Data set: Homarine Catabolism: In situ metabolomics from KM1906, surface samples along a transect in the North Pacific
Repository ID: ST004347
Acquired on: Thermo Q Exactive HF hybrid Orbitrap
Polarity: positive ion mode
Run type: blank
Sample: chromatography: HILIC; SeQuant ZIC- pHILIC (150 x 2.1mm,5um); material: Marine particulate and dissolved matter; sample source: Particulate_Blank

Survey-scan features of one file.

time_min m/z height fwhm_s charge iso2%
8.54 265.004 5.6e5 444 - -
8.54 236.149 2.3e5 17 - -
8.59 121.032 2.0e5 14 - -
8.67 118.065 1.2e6 5 - -
8.67 111.092 4.1e5 4 - -
8.67 124.100 1.8e5 14 - -
8.73 124.087 4.8e5 30 - -
8.73 111.092 3.6e5 6 - -
8.73 86.061 2.2e5 40 - -
8.74 112.062 1.5e5 10 - -
8.76 127.073 1.1e5 35 - -
8.83 111.092 3.2e5 33 - -
8.96 139.123 3.1e5 54 - -
9.02 87.092 1.5e5 88 - -
9.05 213.098 4.9e5 61 - -
9.05 224.128 1.5e5 16 - -
9.11 313.983 1.4e5 35 1 -
9.12 116.071 3.0e5 16 1 -
9.12 121.102 2.9e5 14 - -
9.14 212.095 6.4e6 65 - -
9.14 662.061 2.3e5 18 - -
9.14 718.022 1.3e5 36 - -
9.15 123.115 4.7e6 15 1 1
9.15 338.050 1.2e6 26 - -
9.15 122.108 1.1e6 15 - -
9.15 169.072 9.0e5 16 1 6
9.15 444.057 8.9e5 25 - -
9.15 194.010 8.8e5 44 - -
9.15 196.007 7.1e5 43 - -
9.15 77.110 4.4e5 15 - -
9.15 167.154 1.9e5 155 - -
9.15 389.056 1.9e5 21 - -
9.15 339.048 1.4e5 20 - -
9.15 209.987 1.4e5 43 - -
9.15 447.052 1.4e5 17 - -
9.15 166.957 1.3e5 37 - -
9.15 344.041 1.1e5 22 - -
9.17 336.053 6.0e5 25 - -
9.17 554.057 5.2e5 20 1 -
9.17 124.087 4.4e5 115 - -
